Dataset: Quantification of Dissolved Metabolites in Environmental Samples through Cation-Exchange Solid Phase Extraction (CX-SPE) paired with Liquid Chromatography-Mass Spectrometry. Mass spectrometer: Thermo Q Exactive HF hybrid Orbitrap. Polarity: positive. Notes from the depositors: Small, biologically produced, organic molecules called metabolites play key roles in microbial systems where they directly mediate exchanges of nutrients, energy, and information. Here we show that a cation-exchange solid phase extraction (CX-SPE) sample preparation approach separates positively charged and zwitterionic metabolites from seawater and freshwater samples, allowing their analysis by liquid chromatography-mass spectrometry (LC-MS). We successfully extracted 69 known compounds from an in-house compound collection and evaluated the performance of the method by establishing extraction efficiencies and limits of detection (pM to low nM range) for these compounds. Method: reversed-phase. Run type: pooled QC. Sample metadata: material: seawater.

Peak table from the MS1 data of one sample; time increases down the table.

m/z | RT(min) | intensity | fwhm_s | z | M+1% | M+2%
320.874 | 0.67 | 2.4e5 | 2 | - | - | -
268.864 | 0.67 | 1.8e5 | 1 | - | - | -
210.906 | 0.67 | 1.8e5 | 2 | - | - | -
142.901 | 0.67 | 1.8e5 | 1 | - | - | -
326.823 | 0.67 | 1.7e5 | 1 | - | - | -
152.947 | 0.67 | 1.3e5 | 2 | - | - | -
294.939 | 0.67 | 4.2e5 | 1 | - | - | -
272.944 | 0.67 | 4.2e5 | 2 | - | - | -
204.957 | 0.67 | 4.2e5 | 2 | - | - | -
246.944 | 0.67 | 4.1e5 | 4 | - | - | -
220.934 | 0.67 | 4.0e5 | 2 | - | - | -
222.868 | 0.67 | 3.2e5 | 1 | - | - | -
288.922 | 0.67 | 3.1e5 | 1 | - | - | -
264.913 | 0.67 | 2.9e5 | 1 | - | - | -
435.105 | 0.67 | 2.9e5 | 2 | - | - | -
276.934 | 0.67 | 2.8e5 | 2 | - | - | -
210.888 | 0.67 | 2.5e5 | 1 | - | - | -
330.903 | 0.67 | 2.2e5 | 1 | - | - | -
193.974 | 0.67 | 1.8e5 | 2 | - | - | -
302.933 | 0.67 | 1.3e5 | 3 | - | - | -
225.996 | 0.67 | 1.0e5 | 1 | - | - | -
242.926 | 0.68 | 4.3e5 | 2 | - | - | -
124.897 | 0.68 | 3.6e5 | 3 | - | - | -
252.045 | 0.68 | 2.6e5 | 3 | - | - | -
280.092 | 0.68 | 2.2e5 | 2 | - | - | -
185.115 | 0.68 | 1.8e5 | 4 | - | - | -
177.025 | 0.68 | 1.4e5 | 2 | - | - | -
129.052 | 0.68 | 4.0e5 | 2 | - | - | -
126.895 | 0.68 | 3.6e5 | 3 | - | - | -
133.983 | 0.68 | 2.4e5 | 1 | - | - | -
361.912 | 0.68 | 1.6e5 | 2 | - | - | -
191.040 | 0.68 | 1.6e5 | 2 | - | - | -
283.935 | 0.69 | 2.9e5 | 2 | - | - | -
414.841 | 0.69 | 2.7e5 | 2 | - | - | -
296.851 | 0.69 | 2.3e5 | 2 | - | - | -
359.916 | 0.69 | 2.2e5 | 2 | - | - | -
444.894 | 0.69 | 1.9e5 | 2 | - | - | -
425.895 | 0.69 | 1.8e5 | 2 | - | - | -
398.864 | 0.69 | 1.6e5 | 1 | - | - | -
418.895 | 0.69 | 1.4e5 | 2 | - | - | -
331.921 | 0.69 | 1.1e5 | 2 | - | - | -
169.986 | 0.69 | 1.1e5 | 2 | - | - | -
363.897 | 0.69 | 4.3e5 | 1 | - | - | -
425.883 | 0.69 | 4.2e5 | 2 | - | - | -
233.971 | 0.69 | 4.2e5 | 2 | - | - | -
309.934 | 0.69 | 4.2e5 | 2 | - | - | -
534.859 | 0.69 | 4.0e5 | 1 | - | - | -
380.872 | 0.69 | 3.9e5 | 1 | - | - | -
309.870 | 0.69 | 3.8e5 | 2 | - | - | -
536.872 | 0.69 | 3.6e5 | 2 | - | - | -
249.898 | 0.69 | 3.4e5 | 2 | - | - | -
281.939 | 0.69 | 3.3e5 | 2 | - | - | -
139.915 | 0.69 | 3.3e5 | 2 | - | - | -
295.894 | 0.69 | 3.3e5 | 2 | - | - | -
381.828 | 0.69 | 3.3e5 | 1 | - | - | -
419.853 | 0.69 | 3.3e5 | 2 | - | - | -
180.087 | 0.69 | 3.2e5 | 2 | - | - | -
619.837 | 0.69 | 3.1e5 | 1 | - | - | -
174.011 | 0.69 | 3.1e5 | 3 | - | - | -
379.830 | 0.69 | 2.9e5 | 1 | - | - | -
394.911 | 0.69 | 2.8e5 | 2 | - | - | -
734.758 | 0.69 | 2.8e5 | 1 | - | - | -
510.861 | 0.69 | 2.8e5 | 1 | - | - | -
448.874 | 0.69 | 2.8e5 | 1 | - | - | -
416.899 | 0.69 | 2.5e5 | 2 | - | - | -
529.871 | 0.69 | 2.4e5 | 2 | - | - | -
294.852 | 0.69 | 2.4e5 | 2 | - | - | -
203.053 | 0.69 | 2.4e5 | 2 | - | - | -
465.849 | 0.69 | 2.4e5 | 1 | - | - | -
374.893 | 0.69 | 2.3e5 | 2 | - | - | -
140.034 | 0.69 | 2.3e5 | 1 | - | - | -
423.899 | 0.69 | 2.3e5 | 2 | - | - | -
125.939 | 0.69 | 2.3e5 | 2 | - | - | -
466.806 | 0.69 | 2.2e5 | 2 | - | - | -
549.786 | 0.69 | 2.2e5 | 1 | - | - | -
464.808 | 0.69 | 2.2e5 | 1 | - | - | -
340.917 | 0.69 | 2.1e5 | 2 | - | - | -
479.889 | 0.69 | 2.1e5 | 2 | - | - | -
595.838 | 0.69 | 1.9e5 | 1 | - | - | -
564.867 | 0.69 | 1.9e5 | 1 | - | - | -
109.971 | 0.69 | 1.8e5 | 2 | - | - | -
508.877 | 0.69 | 1.7e5 | 1 | - | - | -
144.063 | 0.69 | 1.7e5 | 2 | - | - | -
586.854 | 0.69 | 1.6e5 | 1 | - | - | -
168.066 | 0.69 | 1.4e5 | 2 | - | - | -
136.062 | 0.69 | 1.4e5 | 2 | - | - | -
535.061 | 0.69 | 8.8e4 | 2 | - | - | -
632.079 | 0.70 | 4.2e5 | 2 | - | - | -
611.815 | 0.70 | 4.1e5 | 1 | - | - | -
376.142 | 0.70 | 3.9e5 | 3 | - | - | -
334.876 | 0.70 | 3.5e5 | 2 | - | - | -
146.081 | 0.70 | 3.4e5 | 2 | - | - | -
696.793 | 0.70 | 3.2e5 | 1 | - | - | -
338.922 | 0.70 | 3.1e5 | 2 | - | - | -
164.092 | 0.70 | 3.0e5 | 1 | - | - | -
504.831 | 0.70 | 2.9e5 | 2 | - | - | -
278.919 | 0.70 | 2.9e5 | 1 | - | - | -
717.056 | 0.70 | 2.9e5 | 2 | - | - | -
171.186 | 0.70 | 2.8e5 | 2 | - | - | -
133.061 | 0.70 | 2.7e5 | 2 | - | - | -
